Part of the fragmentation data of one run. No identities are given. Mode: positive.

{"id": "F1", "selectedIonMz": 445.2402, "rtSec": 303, "peaks": [[149.0597,0.081],[217.1048,0.032],[275.1093,0.385],[276.1140,0.046],[333.0915,0.019],[387.2363,0.070],[427.2311,0.028],[445.2408,1.000]]}

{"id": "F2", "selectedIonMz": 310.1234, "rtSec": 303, "peaks": [[71.0145,0.115],[100.0223,0.141],[116.0165,0.304],[118.0316,0.180],[166.9559,1.000],[184.9666,0.061]]}

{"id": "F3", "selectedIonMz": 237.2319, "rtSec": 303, "peaks": [[95.0497,0.054],[105.0336,1.000],[163.0744,0.200],[180.1616,0.065],[237.2319,0.361]]}

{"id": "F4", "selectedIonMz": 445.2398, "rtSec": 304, "peaks": [[105.0339,0.048],[149.0593,0.188],[217.1027,0.039],[275.1092,0.400],[276.1149,0.062],[333.0955,0.036],[387.2358,0.069],[427.2298,0.050],[429.2986,0.060],[445.2409,1.000]]}

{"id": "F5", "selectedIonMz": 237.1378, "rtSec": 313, "peaks": [[77.0395,0.057],[95.0506,0.109],[105.0339,1.000],[105.0700,0.061],[133.1018,0.053],[151.1113,0.049],[163.0747,0.188]]}

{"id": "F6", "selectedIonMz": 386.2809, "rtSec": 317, "peaks": [[85.0287,0.054],[93.0714,0.090],[95.0593,0.052],[105.0696,0.324],[107.0864,0.057],[121.0646,0.067],[149.0585,0.047],[368.2695,0.082],[384.2755,0.070],[386.2784,1.000]]}

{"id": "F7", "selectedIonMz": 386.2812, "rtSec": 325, "peaks": [[105.0697,0.271],[140.0047,0.137],[154.0012,0.132],[163.0076,0.143],[232.1787,0.123],[237.0646,0.092],[306.9982,0.087],[321.1197,0.138],[368.2655,0.127],[386.2785,1.000]]}

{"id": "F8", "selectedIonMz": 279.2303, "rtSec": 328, "peaks": [[81.0693,0.155],[93.0689,0.167],[95.0852,0.208],[105.0335,0.138],[105.0693,0.103],[107.0836,0.125],[121.1014,0.103],[145.0993,0.121],[260.2365,0.186],[277.1760,1.000]]}

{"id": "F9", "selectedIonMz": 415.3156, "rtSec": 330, "peaks": [[109.1009,0.423],[133.1017,0.460],[135.0187,0.293],[145.0996,0.623],[159.1178,0.492],[161.1311,0.278],[173.1307,0.302],[213.1650,0.319],[368.3173,0.371],[413.3044,1.000]]}

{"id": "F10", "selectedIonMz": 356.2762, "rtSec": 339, "peaks": [[85.0284,1.000],[105.0334,0.509],[121.0277,0.260],[144.1023,0.211],[147.0416,0.233],[149.0578,0.390],[163.0746,0.301],[191.0677,0.494],[297.2034,0.221],[356.2751,0.698]]}

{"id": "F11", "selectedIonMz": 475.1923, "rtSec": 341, "peaks": [[105.0336,0.213],[149.0237,0.070],[149.0584,1.000],[150.0605,0.113],[163.0728,0.150],[193.0837,0.043],[257.0987,0.077]]}

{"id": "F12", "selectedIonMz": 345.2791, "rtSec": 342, "peaks": [[85.0281,1.000],[86.0320,0.047],[105.0328,0.311],[144.1008,0.185],[149.0593,0.044],[163.0743,0.333],[183.1710,0.055],[285.2026,0.146],[286.2054,0.047],[345.2795,0.133]]}

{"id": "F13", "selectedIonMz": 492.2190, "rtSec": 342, "peaks": [[105.0333,0.336],[149.0215,0.240],[149.0581,1.000],[150.0625,0.110],[163.0744,0.654],[193.0836,0.124],[233.0768,0.198],[277.0665,0.252],[381.0907,0.233],[490.3477,0.119]]}

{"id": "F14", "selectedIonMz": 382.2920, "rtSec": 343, "peaks": [[85.0288,0.815],[109.1008,0.419],[123.1153,0.185],[135.1147,0.104],[144.0988,0.255],[147.1164,0.145],[153.1262,0.097],[203.1780,0.132],[255.1579,0.112],[382.2914,1.000]]}

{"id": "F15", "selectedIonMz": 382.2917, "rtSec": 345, "peaks": [[85.0283,0.823],[95.0854,0.189],[109.1005,0.321],[123.1152,0.152],[144.1004,0.412],[147.1169,0.164],[158.0899,0.185],[175.1165,0.158],[180.9883,0.151],[382.2931,1.000]]}

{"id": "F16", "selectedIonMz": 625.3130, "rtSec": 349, "peaks": [[477.9836,0.046],[540.0002,0.115],[558.0119,0.042],[622.0233,1.000],[623.0265,0.261],[625.3148,0.067]]}

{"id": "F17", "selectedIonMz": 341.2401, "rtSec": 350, "peaks": [[87.0551,0.370],[88.0387,0.261],[95.0847,0.141],[105.0325,1.000],[109.0998,0.161],[116.0335,0.226],[121.0998,0.270],[133.0594,0.826],[135.1146,0.251],[163.0736,0.889]]}

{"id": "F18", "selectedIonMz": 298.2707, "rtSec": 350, "peaks": [[79.0540,0.091],[81.0699,0.124],[82.0657,0.114],[95.0853,0.180],[96.0827,0.081],[121.0984,0.099],[250.2510,0.277],[262.2507,0.348],[280.2598,1.000],[281.2639,0.135]]}

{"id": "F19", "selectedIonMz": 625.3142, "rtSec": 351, "peaks": [[477.9857,0.048],[539.9998,0.123],[558.0113,0.045],[622.0228,1.000],[623.0256,0.261]]}

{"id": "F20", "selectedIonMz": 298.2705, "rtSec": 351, "peaks": [[79.0541,0.153],[81.0696,0.126],[93.0692,0.196],[95.0849,0.269],[107.0847,0.160],[121.0982,0.155],[250.2488,0.234],[262.2494,0.381],[280.2600,1.000],[281.2622,0.198]]}

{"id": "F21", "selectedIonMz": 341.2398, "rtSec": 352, "peaks": [[85.0289,0.058],[87.0557,0.076],[91.0535,0.057],[93.0694,0.058],[105.0324,1.000],[133.0590,0.263],[135.1180,0.058],[149.0594,0.075],[163.0731,0.932],[339.1734,0.056]]}

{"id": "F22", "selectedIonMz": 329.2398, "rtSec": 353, "peaks": [[87.0554,0.263],[88.0388,0.115],[95.0849,0.179],[105.0323,0.257],[109.1008,0.107],[116.0329,0.219],[133.0592,0.936],[149.0579,1.000],[197.1891,0.196],[214.2139,0.456]]}

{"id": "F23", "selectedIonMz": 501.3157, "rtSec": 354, "peaks": [[159.1165,0.063],[161.1319,0.090],[175.1443,0.063],[177.1249,0.088],[261.1064,0.569],[265.1413,0.092],[437.3016,0.173],[455.3090,0.079],[499.3292,0.148],[501.3215,1.000]]}

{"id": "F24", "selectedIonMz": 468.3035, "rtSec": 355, "peaks": [[86.0962,0.056],[104.1060,0.234],[124.9985,0.078],[184.0711,1.000],[185.0744,0.063],[285.2392,0.057],[468.3037,0.137]]}

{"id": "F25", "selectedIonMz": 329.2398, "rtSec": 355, "peaks": [[81.0698,0.077],[87.0552,0.184],[95.0853,0.141],[105.0318,0.216],[109.0994,0.081],[116.0334,0.111],[133.0595,0.470],[149.0585,1.000],[197.1878,0.089],[214.2141,0.190]]}

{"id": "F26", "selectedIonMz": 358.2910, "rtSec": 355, "peaks": [[85.0284,1.000],[105.0331,0.411],[121.0273,0.360],[144.1019,0.107],[163.0738,0.491],[164.0751,0.054],[179.0686,0.205],[197.1877,0.090],[299.2181,0.245],[358.2927,0.520]]}

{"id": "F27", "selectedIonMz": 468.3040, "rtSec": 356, "peaks": [[86.0967,0.063],[104.1060,0.255],[124.9980,0.084],[184.0713,1.000],[185.0741,0.062],[285.2385,0.054],[468.3039,0.138]]}

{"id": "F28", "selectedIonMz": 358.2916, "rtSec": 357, "peaks": [[85.0284,1.000],[105.0325,0.388],[121.0266,0.514],[133.0626,0.059],[144.0994,0.148],[163.0738,0.493],[179.0679,0.316],[197.1860,0.071],[299.2176,0.190],[358.2906,0.513]]}

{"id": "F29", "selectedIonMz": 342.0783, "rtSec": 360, "peaks": [[95.0484,0.076],[105.0326,1.000],[106.0359,0.083],[149.0579,0.707],[150.9825,0.204],[163.0721,0.098],[195.0076,0.101],[212.9821,0.174],[238.9966,0.237],[283.0228,0.218]]}

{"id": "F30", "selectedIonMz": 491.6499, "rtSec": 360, "peaks": [[105.0326,0.396],[149.0578,0.629],[215.0196,0.115],[285.0612,0.099],[334.0926,1.000],[335.0958,0.131],[371.0758,0.131],[389.0859,0.093],[475.1009,0.300],[476.1046,0.091]]}

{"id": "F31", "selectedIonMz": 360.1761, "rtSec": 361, "peaks": [[105.0322,0.301],[149.0578,1.000],[150.0604,0.127]]}

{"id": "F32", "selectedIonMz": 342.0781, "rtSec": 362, "peaks": [[105.0326,1.000],[149.0582,0.649],[150.0624,0.065],[150.9820,0.212],[163.0729,0.114],[168.9931,0.091],[195.0084,0.130],[212.9812,0.191],[238.9965,0.206],[283.0237,0.219]]}

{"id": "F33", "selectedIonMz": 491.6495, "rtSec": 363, "peaks": [[105.0324,0.446],[149.0577,0.662],[215.0195,0.121],[285.0605,0.099],[334.0922,1.000],[335.0946,0.119],[371.0756,0.136],[389.0859,0.101],[475.1005,0.312],[476.1042,0.090]]}

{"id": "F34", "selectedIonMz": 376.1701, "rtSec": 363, "peaks": [[105.0326,0.191],[149.0578,1.000],[150.0610,0.101]]}

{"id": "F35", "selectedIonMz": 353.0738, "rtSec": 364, "peaks": [[105.0329,1.000],[119.0485,0.211],[149.0575,0.513],[178.9984,0.163],[197.0100,0.327],[215.0199,0.559],[229.9812,0.091],[267.0512,0.080],[285.0603,0.201],[311.0744,0.158]]}

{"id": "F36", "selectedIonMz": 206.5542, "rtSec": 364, "peaks": [[77.0377,0.141],[95.0480,0.188],[105.0328,1.000],[106.0357,0.050],[117.0027,0.075],[150.9837,0.193],[160.9893,0.159],[178.9982,0.383],[197.0092,0.676],[198.0121,0.073]]}

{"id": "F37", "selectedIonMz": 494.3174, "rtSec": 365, "peaks": [[104.1059,0.214],[105.0323,0.384],[149.0576,0.593],[184.0706,1.000],[215.0193,0.104],[285.0593,0.095],[334.0916,0.783],[371.0759,0.110],[475.1004,0.242],[494.3178,0.200]]}

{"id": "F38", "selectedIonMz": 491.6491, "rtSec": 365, "peaks": [[86.0963,0.051],[104.1058,0.235],[105.0323,0.135],[124.9979,0.070],[149.0574,0.229],[184.0706,1.000],[311.2538,0.050],[334.0915,0.318],[475.1002,0.096],[476.3057,0.043]]}

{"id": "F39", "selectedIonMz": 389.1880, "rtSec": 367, "peaks": [[105.0329,0.046],[107.0830,0.051],[149.0583,0.070],[178.9989,0.040],[215.0184,0.060],[233.0261,0.041],[233.0753,1.000],[234.0774,0.077],[389.1880,0.663]]}

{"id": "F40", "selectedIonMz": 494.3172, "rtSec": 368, "peaks": [[86.0959,0.049],[104.1058,0.226],[105.0323,0.044],[124.9976,0.081],[149.0569,0.059],[184.0705,1.000],[185.0738,0.069],[311.2538,0.043],[334.0917,0.074],[494.3169,0.143]]}

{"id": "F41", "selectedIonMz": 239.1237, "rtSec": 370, "peaks": [[79.0536,0.046],[95.0479,0.134],[105.0324,1.000],[106.0345,0.067],[109.1021,0.046],[163.0719,0.318],[215.0197,0.069]]}

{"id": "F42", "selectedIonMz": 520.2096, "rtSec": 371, "peaks": [[105.0322,0.120],[149.0572,1.000],[150.0603,0.114],[184.0698,0.054],[193.0825,0.089],[337.1224,0.046]]}

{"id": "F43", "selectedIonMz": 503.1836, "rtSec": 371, "peaks": [[105.0324,0.135],[149.0572,1.000],[150.0603,0.109]]}

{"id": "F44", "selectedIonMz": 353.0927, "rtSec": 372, "peaks": [[95.0839,0.048],[105.0330,0.054],[145.0992,0.047],[215.0206,0.050],[233.0746,1.000],[234.0772,0.082],[351.2067,0.057]]}

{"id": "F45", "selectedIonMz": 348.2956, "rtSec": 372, "peaks": [[95.0592,1.000],[105.0321,0.151],[112.0853,0.991],[113.0873,0.065],[121.0269,0.170],[149.0572,0.288],[165.0514,0.160],[215.0182,0.091],[230.0673,0.078],[348.2947,0.537]]}

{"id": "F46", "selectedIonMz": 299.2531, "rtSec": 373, "peaks": [[81.0695,0.340],[95.0843,0.500],[107.0837,0.181],[109.1003,0.199],[123.1127,0.163],[155.1411,0.167],[252.2640,0.440],[264.2646,0.415],[282.2747,1.000],[283.2768,0.221]]}

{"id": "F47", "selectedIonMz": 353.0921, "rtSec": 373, "peaks": [[93.0679,0.058],[107.0846,0.057],[145.1005,0.067],[164.9915,0.063],[215.0219,0.051],[221.1486,0.059],[233.0745,1.000],[248.2008,0.073],[261.2204,0.050],[351.2080,0.076]]}

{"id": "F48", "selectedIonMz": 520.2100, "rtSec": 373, "peaks": [[105.0328,0.089],[149.0572,1.000],[150.0603,0.093],[184.0710,0.271],[193.0820,0.069],[337.1219,0.047]]}

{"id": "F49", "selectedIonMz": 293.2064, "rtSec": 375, "peaks": [[81.0327,0.076],[95.0484,0.189],[107.0447,0.051],[121.0635,0.070],[149.0976,0.052],[151.1092,0.597],[165.1238,0.069],[177.1247,0.051],[215.0195,0.056],[293.2047,1.000]]}

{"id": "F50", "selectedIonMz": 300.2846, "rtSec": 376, "peaks": [[93.0696,0.044],[95.0846,0.081],[252.2641,0.410],[253.2679,0.061],[264.2645,0.372],[265.2679,0.061],[282.2744,1.000],[283.2771,0.175]]}

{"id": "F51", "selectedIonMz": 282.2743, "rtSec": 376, "peaks": [[81.0699,0.073],[82.0642,0.046],[83.0850,0.059],[95.0836,0.093],[252.2644,0.318],[253.2704,0.052],[262.2474,0.043],[264.2638,0.316],[265.2691,0.079],[282.2738,1.000]]}

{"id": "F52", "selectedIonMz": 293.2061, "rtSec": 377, "peaks": [[95.0484,0.139],[109.0634,0.095],[151.1092,1.000],[178.9977,0.102],[192.9976,0.094],[197.0089,0.231],[215.0189,0.320],[249.0596,0.082],[291.2762,0.085],[293.2056,0.934]]}

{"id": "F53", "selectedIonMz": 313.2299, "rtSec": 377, "peaks": [[105.0318,0.334],[149.0571,1.000],[150.0607,0.052],[313.2292,0.151]]}

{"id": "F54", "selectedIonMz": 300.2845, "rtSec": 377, "peaks": [[82.0648,0.049],[93.0677,0.055],[95.0845,0.065],[96.0790,0.051],[252.2646,0.431],[253.2683,0.076],[264.2640,0.425],[265.2672,0.070],[282.2744,1.000],[283.2777,0.179]]}

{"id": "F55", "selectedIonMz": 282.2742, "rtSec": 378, "peaks": [[81.0680,0.044],[82.0650,0.051],[95.0845,0.130],[96.0810,0.055],[109.1010,0.042],[121.0982,0.041],[252.2635,0.330],[264.2638,0.334],[265.2691,0.041],[282.2747,1.000]]}

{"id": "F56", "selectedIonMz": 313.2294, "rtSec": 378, "peaks": [[105.0321,0.321],[149.0571,1.000],[150.0602,0.050],[293.2050,0.057],[313.2293,0.151]]}

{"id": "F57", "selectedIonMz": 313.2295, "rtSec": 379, "peaks": [[105.0323,0.333],[149.0572,1.000],[150.0604,0.063],[313.2303,0.171]]}

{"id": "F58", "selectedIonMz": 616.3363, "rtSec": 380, "peaks": [[140.0676,0.116],[152.0681,0.158],[188.0887,0.479],[282.2733,0.131],[313.2685,1.000],[314.2720,0.240],[514.2866,0.128],[532.2936,0.430],[533.2992,0.147],[539.9965,0.268]]}

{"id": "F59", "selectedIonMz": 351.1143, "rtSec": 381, "peaks": [[85.1001,0.047],[89.0589,0.059],[105.0321,0.057],[133.0829,0.036],[149.0564,0.064],[195.1191,0.084],[334.3065,0.053],[335.2999,0.159],[349.1848,0.037],[351.1150,1.000]]}

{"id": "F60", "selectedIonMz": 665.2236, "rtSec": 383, "peaks": [[337.0980,0.753],[338.1006,0.123],[351.1136,1.000],[352.1169,0.220],[663.4144,0.055]]}

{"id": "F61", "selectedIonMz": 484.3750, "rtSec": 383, "peaks": [[89.0592,0.856],[133.0835,1.000],[141.1608,0.209],[149.0571,0.203],[177.1066,0.381],[184.0706,0.316],[327.1879,0.208],[419.1714,0.566],[437.1808,0.225],[467.3513,0.219]]}

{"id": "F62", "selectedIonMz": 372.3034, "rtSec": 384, "peaks": [[85.0278,1.000],[95.0588,0.215],[105.0322,0.123],[112.0848,0.286],[144.0999,0.140],[149.0565,0.164],[211.2015,0.075],[313.2330,0.201],[324.2843,0.102],[372.3028,0.562]]}

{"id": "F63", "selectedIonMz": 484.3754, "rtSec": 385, "peaks": [[85.0998,0.243],[89.0588,0.684],[105.0326,0.243],[133.0830,1.000],[177.1072,0.548],[401.2980,0.421],[419.3089,0.393],[437.1802,0.219],[447.3008,0.245],[467.3459,0.242]]}

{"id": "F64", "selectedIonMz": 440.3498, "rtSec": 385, "peaks": [[83.0848,0.494],[85.1006,0.330],[89.0579,1.000],[105.0329,0.583],[133.0827,0.904],[149.0539,0.625],[149.1253,0.330],[177.1061,0.636],[283.1668,0.441],[381.1785,0.337]]}

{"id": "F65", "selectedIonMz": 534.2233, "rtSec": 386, "peaks": [[105.0318,0.083],[149.0568,1.000],[150.0599,0.100],[193.0816,0.103]]}

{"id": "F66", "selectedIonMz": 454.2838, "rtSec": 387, "peaks": [[155.0078,0.044],[282.2732,0.160],[313.2675,1.000],[314.2703,0.214]]}

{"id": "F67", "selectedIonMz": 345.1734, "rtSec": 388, "peaks": [[105.0317,1.000],[106.0361,0.091],[163.0721,0.766],[164.0732,0.061],[215.0165,0.072],[215.0399,0.060],[233.0491,0.099],[275.1406,0.046],[289.1113,0.510],[345.1734,0.850]]}

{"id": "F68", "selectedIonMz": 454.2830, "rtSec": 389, "peaks": [[282.2724,0.164],[283.2764,0.041],[313.2667,1.000],[314.2705,0.193]]}

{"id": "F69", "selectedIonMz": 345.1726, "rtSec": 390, "peaks": [[104.1050,0.056],[105.0313,1.000],[106.0350,0.057],[163.0719,0.988],[164.0760,0.188],[184.0702,0.182],[216.9737,0.048],[235.0344,0.045],[289.1125,0.072],[345.1739,0.199]]}

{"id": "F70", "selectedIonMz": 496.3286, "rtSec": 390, "peaks": [[86.0951,0.061],[104.1048,0.264],[124.9969,0.076],[184.0688,1.000],[185.0719,0.070],[313.2661,0.056],[478.3181,0.043],[496.3286,0.180]]}

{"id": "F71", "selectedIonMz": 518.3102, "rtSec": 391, "peaks": [[86.0952,0.083],[104.1047,0.464],[146.9780,0.167],[184.0686,0.051],[313.2665,0.219],[314.2697,0.048],[459.2375,1.000],[460.2412,0.273],[478.3179,0.095],[518.3097,0.147]]}

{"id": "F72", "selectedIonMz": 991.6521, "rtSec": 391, "peaks": [[104.1047,0.092],[184.0687,0.144],[478.3181,0.040],[496.3285,1.000],[497.3317,0.267],[498.3346,0.043],[991.6519,0.178]]}

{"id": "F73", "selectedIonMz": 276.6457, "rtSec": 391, "peaks": [[104.1039,0.461],[112.9848,0.211],[130.9967,0.192],[136.9274,0.289],[149.0069,0.247],[172.9451,0.195],[180.9519,0.183],[184.0678,1.000],[198.9655,0.204],[216.9732,0.420]]}

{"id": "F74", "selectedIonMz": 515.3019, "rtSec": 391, "peaks": [[86.0951,0.083],[104.1048,0.657],[146.9783,0.181],[184.0694,0.077],[313.2667,0.278],[459.2381,1.000],[460.2411,0.158],[478.3175,0.154],[479.3220,0.053],[515.3019,0.081]]}

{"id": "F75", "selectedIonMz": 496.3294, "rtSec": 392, "peaks": [[86.0952,0.055],[104.1049,0.247],[124.9970,0.074],[184.0690,1.000],[185.0721,0.068],[313.2668,0.052],[496.3292,0.178]]}

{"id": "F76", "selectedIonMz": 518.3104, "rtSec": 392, "peaks": [[86.0951,0.091],[104.1048,0.550],[146.9781,0.190],[184.0689,0.148],[313.2669,0.256],[314.2701,0.063],[459.2382,1.000],[460.2411,0.249],[478.3203,0.121],[518.3115,0.133]]}

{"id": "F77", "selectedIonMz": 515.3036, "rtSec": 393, "peaks": [[86.0956,0.102],[104.1051,0.779],[146.9784,0.219],[184.0695,0.119],[313.2671,0.285],[459.2381,1.000],[460.2416,0.179],[478.2505,0.072],[478.3172,0.175],[515.3032,0.119]]}

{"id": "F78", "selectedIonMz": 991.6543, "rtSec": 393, "peaks": [[104.1051,0.111],[184.0687,0.169],[478.3186,0.045],[496.3290,1.000],[497.3318,0.252],[991.6532,0.139]]}

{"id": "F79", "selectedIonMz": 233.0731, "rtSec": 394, "peaks": [[77.0388,0.072],[95.0474,0.114],[105.0316,0.643],[106.0371,0.059],[160.9876,0.230],[178.9978,0.427],[197.0082,0.801],[198.0122,0.089],[215.0184,1.000],[216.0187,0.086]]}

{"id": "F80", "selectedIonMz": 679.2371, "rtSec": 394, "peaks": [[337.0970,1.000],[338.1005,0.198],[365.1280,0.607],[366.1312,0.143]]}

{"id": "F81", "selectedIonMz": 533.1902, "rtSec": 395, "peaks": [[105.0312,0.957],[106.0350,0.083],[163.0714,0.772],[215.0175,0.130],[362.1196,0.801],[363.1219,0.095],[399.1024,0.104],[503.1265,1.000],[504.1300,0.335],[521.1372,0.119]]}

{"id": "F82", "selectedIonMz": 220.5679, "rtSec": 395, "peaks": [[77.0386,0.086],[95.0464,0.113],[105.0312,0.843],[117.0000,0.065],[150.9813,0.326],[160.9873,0.157],[168.9906,0.100],[178.9973,0.263],[197.0074,0.749],[215.0169,1.000]]}

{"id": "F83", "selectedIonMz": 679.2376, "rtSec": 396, "peaks": [[337.0971,1.000],[338.1000,0.194],[365.1280,0.613],[366.1312,0.119]]}

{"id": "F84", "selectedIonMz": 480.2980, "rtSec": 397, "peaks": [[95.0837,0.045],[105.0311,0.071],[155.0058,0.054],[163.0710,0.077],[165.0872,0.052],[205.1171,0.164],[308.2889,0.207],[339.2818,1.000],[340.2849,0.285],[478.3066,0.083]]}

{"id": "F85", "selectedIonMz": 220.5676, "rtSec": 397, "peaks": [[77.0376,0.118],[95.0496,0.111],[105.0311,0.888],[150.9810,0.280],[151.9849,0.085],[160.9876,0.096],[168.9905,0.166],[178.9974,0.410],[197.0077,0.599],[215.0171,1.000]]}

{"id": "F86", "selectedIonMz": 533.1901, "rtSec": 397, "peaks": [[105.0316,0.861],[163.0716,0.765],[215.0183,0.173],[362.1197,0.840],[363.1207,0.095],[399.1057,0.096],[503.1262,1.000],[504.1299,0.351],[521.1353,0.086],[531.3547,0.227]]}

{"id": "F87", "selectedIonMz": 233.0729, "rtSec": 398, "peaks": [[77.0385,0.079],[95.0482,0.113],[105.0328,0.724],[160.9879,0.194],[178.9968,0.361],[184.0012,0.052],[197.0082,0.730],[198.0135,0.073],[215.0181,1.000],[216.0221,0.084]]}

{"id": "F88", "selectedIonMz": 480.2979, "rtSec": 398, "peaks": [[104.1046,0.392],[105.0320,0.104],[124.9970,0.097],[149.0576,0.078],[165.0882,0.072],[184.0690,0.353],[205.1167,0.101],[308.2880,0.261],[339.2811,1.000],[340.2847,0.198]]}

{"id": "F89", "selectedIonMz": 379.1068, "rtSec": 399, "peaks": [[105.0314,0.575],[163.0716,1.000],[164.0750,0.117]]}

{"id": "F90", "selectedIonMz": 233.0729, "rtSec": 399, "peaks": [[77.0363,0.108],[95.0469,0.078],[105.0321,0.689],[105.0700,0.057],[106.0341,0.093],[160.9859,0.171],[178.9969,0.289],[197.0076,0.559],[215.0175,1.000],[216.0210,0.093]]}

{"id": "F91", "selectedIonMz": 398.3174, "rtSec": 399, "peaks": [[85.0269,0.962],[86.0298,0.077],[144.0987,0.163],[149.0558,0.156],[149.1303,0.100],[189.0855,0.104],[215.0177,0.109],[219.2036,0.066],[339.2430,0.151],[398.3171,1.000]]}

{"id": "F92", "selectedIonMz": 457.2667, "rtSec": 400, "peaks": [[105.0319,0.006],[149.0555,0.008],[313.1532,0.018],[454.1811,0.051],[455.1814,0.018],[457.2669,1.000]]}

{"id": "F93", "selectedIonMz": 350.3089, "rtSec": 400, "peaks": [[95.0586,1.000],[96.0615,0.046],[112.0844,0.960],[113.0867,0.048],[350.3091,0.462]]}

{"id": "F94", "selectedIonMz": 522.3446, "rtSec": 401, "peaks": [[104.1048,0.234],[124.9969,0.055],[184.0688,1.000],[185.0718,0.054],[339.2808,0.043],[504.3351,0.044],[522.3436,0.211]]}

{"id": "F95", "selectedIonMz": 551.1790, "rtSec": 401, "peaks": [[105.0314,0.105],[149.0563,1.000],[150.0599,0.096],[193.0814,0.064]]}

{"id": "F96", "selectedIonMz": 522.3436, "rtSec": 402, "peaks": [[86.0956,0.041],[104.1048,0.218],[124.9971,0.053],[184.0688,1.000],[185.0713,0.068],[504.3313,0.051],[522.3435,0.222]]}

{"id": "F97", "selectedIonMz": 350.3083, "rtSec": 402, "peaks": [[95.0585,1.000],[105.0310,0.092],[112.0842,0.976],[113.0864,0.050],[215.0176,0.052],[350.3085,0.486]]}

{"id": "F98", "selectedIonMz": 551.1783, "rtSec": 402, "peaks": [[105.0313,0.101],[149.0561,1.000],[150.0596,0.110],[193.0812,0.064]]}

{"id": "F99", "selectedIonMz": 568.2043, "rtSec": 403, "peaks": [[105.0311,0.108],[149.0563,1.000],[150.0594,0.092],[193.0808,0.120],[199.1753,0.043],[227.1693,0.100],[340.2513,0.068]]}

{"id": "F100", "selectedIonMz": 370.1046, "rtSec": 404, "peaks": [[105.0313,1.000],[106.0345,0.081],[163.0712,0.437],[253.0090,0.089]]}

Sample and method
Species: Homo sapiens
Mass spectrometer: maXis
Preparation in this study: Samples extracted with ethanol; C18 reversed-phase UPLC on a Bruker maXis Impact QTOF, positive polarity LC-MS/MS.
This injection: method: C18 RP-UPLC maXis Impact positive mode; clinical group: healthy late preterm infant; material: feces
Repository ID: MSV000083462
